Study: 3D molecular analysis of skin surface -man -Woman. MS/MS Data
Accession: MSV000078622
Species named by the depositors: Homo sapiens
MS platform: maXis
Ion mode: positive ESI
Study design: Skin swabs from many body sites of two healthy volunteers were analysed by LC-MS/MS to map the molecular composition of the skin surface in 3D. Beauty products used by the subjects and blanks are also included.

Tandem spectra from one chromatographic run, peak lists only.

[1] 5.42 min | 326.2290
266.2104 : 100 | 285.2829 : 94 | 291.1953 : 84 | 308.2983 : 73 | 230.1494 : 60 | 125.0236 : 55 | 293.2178 : 54 | 324.1688 : 50 | 307.1855 : 48 | 265.1516 : 47 | 138.0926 : 44 | 163.1225 : 44 | 311.2906 : 43 | 177.0894 : 41 | 286.2847 : 41 | 250.2617 : 40 | 267.2245 : 40 | 324.3283 : 40 | 149.1307 : 39 | 181.0896 : 38 | 134.1154 : 37 | 135.0783 : 37

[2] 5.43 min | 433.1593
237.1494 : 100 | 431.1586 : 37 | 135.0873 : 23 | 282.7820 : 22 | 308.8828 : 22 | 417.3571 : 22 | 127.0747 : 21 | 382.6881 : 21 | 315.2108 : 20 | 315.2567 : 20 | 209.1575 : 20 | 341.1420 : 19 | 238.1540 : 19 | 431.3445 : 18 | 333.1973 : 18 | 425.1956 : 18 | 211.0903 : 17 | 341.0832 : 17 | 383.1476 : 17 | 253.1411 : 16 | 201.0942 : 15 | 284.2967 : 15

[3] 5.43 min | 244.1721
227.2120 : 100 | 157.9758 : 96 | 233.0993 : 96 | 189.1611 : 94 | 189.0269 : 80 | 214.1111 : 67 | 225.1930 : 67 | 207.1733 : 56 | 239.0374 : 54 | 99.0829 : 35 | 156.1376 : 26

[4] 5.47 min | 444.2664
442.3430 : 100 | 107.9684 : 74 | 342.2565 : 71 | 365.1979 : 65 | 363.1812 : 61 | 414.7143 : 61 | 191.1066 : 58 | 182.0924 : 56 | 321.1353 : 56 | 423.2361 : 54 | 396.2888 : 52 | 86.9989 : 51 | 160.1216 : 51 | 330.7390 : 51 | 353.1478 : 51 | 110.9543 : 50 | 349.2579 : 50 | 441.2418 : 49 | 289.1864 : 48 | 425.2652 : 48 | 199.1403 : 43 | 313.3091 : 43

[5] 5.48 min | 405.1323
387.2564 : 100 | 311.1357 : 94 | 345.2279 : 85 | 378.2199 : 85 | 367.1782 : 84 | 169.1010 : 82 | 362.1844 : 78 | 213.1365 : 77 | 247.0667 : 75 | 271.2259 : 74 | 97.0685 : 72 | 403.2401 : 71 | 187.0973 : 68 | 314.0809 : 66 | 371.2424 : 66 | 173.0943 : 65 | 273.1072 : 63 | 326.2015 : 63 | 359.6965 : 63 | 162.0995 : 60 | 243.1222 : 60 | 301.9753 : 60

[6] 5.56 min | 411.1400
389.1873 : 100 | 409.1883 : 100 | 184.1285 : 93 | 191.1700 : 93 | 330.1690 : 90 | 364.1454 : 85 | 219.1050 : 84 | 394.6979 : 81 | 336.1722 : 79 | 252.0783 : 75 | 376.3454 : 75 | 287.2607 : 73 | 367.2242 : 73 | 207.1447 : 72 | 223.1386 : 72 | 390.2036 : 72 | 354.4132 : 69 | 362.8818 : 69 | 373.1862 : 69 | 180.9476 : 64 | 354.1656 : 63 | 391.2381 : 61

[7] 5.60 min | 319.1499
317.3242 : 100 | 299.1648 : 62 | 157.0915 : 60 | 278.1759 : 53 | 303.1629 : 51 | 106.0866 : 50 | 161.0978 : 48 | 214.9915 : 46 | 191.1810 : 45 | 115.9098 : 42 | 179.1398 : 42 | 217.1973 : 42 | 314.2187 : 42 | 221.2312 : 40 | 316.3181 : 40 | 151.0054 : 39 | 301.2221 : 38 | 279.1859 : 37 | 272.2759 : 36 | 136.1281 : 35 | 317.2107 : 35 | 147.9397 : 34

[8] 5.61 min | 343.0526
147.1142 : 100 | 151.1449 : 95 | 240.2359 : 86 | 318.1751 : 86 | 323.1251 : 84 | 145.0995 : 82 | 300.1799 : 82 | 154.9363 : 79 | 249.2237 : 79 | 341.1935 : 77 | 198.1251 : 75 | 328.2430 : 75 | 341.2650 : 73 | 171.0269 : 71 | 222.1112 : 71 | 249.2583 : 71 | 299.1628 : 70 | 255.2289 : 68 | 127.1106 : 66 | 341.1604 : 63 | 327.2701 : 61 | 263.0231 : 57

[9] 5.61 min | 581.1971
579.3503 : 100 | 578.3585 : 36 | 312.1328 : 34 | 579.2743 : 33 | 483.5813 : 31 | 291.2173 : 30 | 578.2767 : 29 | 545.3917 : 29 | 407.8976 : 28 | 291.1189 : 27 | 456.2286 : 27 | 391.4192 : 27 | 437.2172 : 27 | 198.1531 : 26 | 367.2128 : 26 | 414.2081 : 26 | 577.9656 : 26 | 379.2504 : 25 | 443.3222 : 25 | 537.7361 : 25 | 229.0426 : 25 | 335.1804 : 25

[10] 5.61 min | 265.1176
113.0627 : 100 | 142.0235 : 95 | 137.0328 : 78 | 143.8962 : 69 | 174.9874 : 67 | 109.1026 : 65 | 263.0844 : 65 | 263.1587 : 62 | 207.1333 : 60 | 210.1170 : 60 | 223.1297 : 58 | 146.1514 : 51 | 208.8468 : 49 | 248.1190 : 49 | 127.9444 : 24 | 211.1626 : 20

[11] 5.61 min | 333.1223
331.1806 : 100 | 149.0622 : 76 | 235.9123 : 74 | 139.0461 : 71 | 205.1160 : 71 | 329.7446 : 69 | 330.2942 : 68 | 331.0795 : 68 | 273.0186 : 65 | 185.1317 : 63 | 304.1860 : 59 | 273.1896 : 57 | 331.2244 : 54 | 273.1140 : 50 | 215.1403 : 46 | 297.2356 : 44 | 259.2443 : 34 | 150.9516 : 29 | 267.2065 : 21 | 318.2710 : 16 | 267.2878 : 7

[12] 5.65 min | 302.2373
284.2957 : 100 | 285.3008 : 31 | 266.2946 : 18 | 286.3204 : 17 | 267.2743 : 16 | 218.2015 : 14 | 91.0510 : 14 | 226.2111 : 14 | 254.2791 : 12 | 235.1640 : 12 | 240.2790 : 12 | 287.1696 : 12 | 300.1729 : 11 | 229.0365 : 9 | 300.2798 : 8
